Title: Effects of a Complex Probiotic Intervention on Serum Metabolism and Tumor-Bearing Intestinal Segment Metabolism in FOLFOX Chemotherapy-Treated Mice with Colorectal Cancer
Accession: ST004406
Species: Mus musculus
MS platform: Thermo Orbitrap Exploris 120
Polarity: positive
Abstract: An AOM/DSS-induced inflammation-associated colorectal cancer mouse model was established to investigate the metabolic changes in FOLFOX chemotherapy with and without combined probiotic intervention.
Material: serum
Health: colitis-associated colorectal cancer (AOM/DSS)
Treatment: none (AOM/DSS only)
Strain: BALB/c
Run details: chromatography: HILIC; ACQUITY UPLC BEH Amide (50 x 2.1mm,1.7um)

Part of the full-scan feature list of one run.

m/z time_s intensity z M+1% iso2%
74.097 7 1.6e7 - - -
74.097 9 1.5e7 - - -
255.065 13 6.6e6 - - -
850.251 15 2.2e7 1 82 67
134.060 15 1.9e7 - - -
924.270 15 1.3e7 1 86 74
998.290 15 6.7e6 - - -
536.166 15 5.8e6 - - -
610.184 15 5.4e6 - - -
429.373 15 8.2e7 - - -
430.379 15 6.0e7 1 25 -
702.214 15 3.4e7 1 66 -
445.368 15 2.9e7 1 29 -
776.233 15 2.8e7 1 72 57
663.454 15 2.6e7 1 47 -
446.399 15 2.4e7 1 30 -
680.481 15 2.0e7 1 45 -
658.541 15 1.5e7 1 49 -
371.101 15 1.5e7 1 32 -
634.541 15 1.4e7 1 47 -
736.543 15 1.3e7 1 47 -
920.770 15 1.3e7 1 64 -
682.541 15 1.3e7 1 47 -
896.770 15 1.3e7 1 59 -
684.556 15 1.1e7 1 45 -
555.177 15 1.1e7 - - -
922.784 15 1.1e7 1 60 -
660.556 15 9.8e6 - - -
708.512 15 9.6e6 1 51 -
946.785 15 8.7e6 1 61 -
531.274 15 8.5e6 - - -
944.771 15 7.3e6 1 67 -
556.174 15 7.1e6 - - -
548.301 15 6.6e6 - - -
576.332 15 6.0e6 - - -
894.755 15 5.4e6 1 58 -
576.466 15 4.8e6 - - -
870.755 15 4.6e6 1 60 -
445.120 15 4.5e6 - - -
686.570 15 4.2e6 - - -
918.755 15 3.6e6 1 69 -
968.770 15 3.6e6 1 64 -
223.064 15 3.5e6 - - -
590.482 15 3.2e6 - - -
338.342 16 5.8e8 - - -
369.352 16 5.0e7 1 29 4
636.557 16 2.5e7 1 45 -
74.096 16 1.9e7 - - -
520.509 16 1.7e7 - - -
898.785 16 1.3e7 1 60 -
872.770 16 1.2e7 1 54 -
226.180 16 1.2e7 - - -
638.572 16 1.1e7 - - -
610.541 16 1.0e7 - - -
874.784 16 7.8e6 1 45 26
655.316 16 6.2e6 1 32 -
690.619 16 5.4e6 - - -
714.618 16 3.9e6 - - -
604.461 16 3.3e6 - - -
336.326 17 5.9e7 - - -
282.279 17 5.4e7 - - -
352.321 17 3.6e7 - - -
354.337 17 3.0e7 - - -
280.264 17 2.1e7 - - -
228.196 17 8.6e6 - - -
415.212 17 3.7e8 1 26 -
460.270 17 1.1e8 - - -
432.238 17 1.1e8 - - -
294.243 17 5.9e6 - - -
309.227 18 3.5e6 - - -
746.606 19 1.1e7 - - -
815.633 19 7.2e6 - - -
744.591 19 6.5e6 - - -
778.575 19 4.5e6 - - -
752.559 19 3.9e6 1 40 -
748.528 19 3.9e6 1 43 -
776.559 19 3.6e6 1 51 -
798.538 19 5.0e6 1 43 -
805.623 19 3.4e6 - - -
703.575 20 3.8e7 1 41 16
813.684 20 2.3e7 1 49 15
811.667 20 1.1e7 1 52 -
415.211 20 5.1e6 - - -
807.635 20 5.1e6 1 50 -
731.607 20 4.9e6 1 44 12
701.559 20 4.5e6 1 45 -
251.185 20 4.0e6 - - -
74.096 21 1.5e7 - - -
237.170 22 4.8e6 1 13 -
184.060 23 4.4e6 - - -
169.076 23 3.0e7 1 13 -
203.082 23 2.4e7 1 12 -
223.154 23 1.2e7 1 11 -
171.092 23 1.1e7 1 12 -
130.065 23 8.8e6 1 8 -
281.196 23 5.6e6 1 14 -
191.082 23 5.2e6 1 11 -
346.168 23 3.2e6 - - -
175.087 24 3.0e7 1 11 -
319.227 24 2.1e7 1 22 -
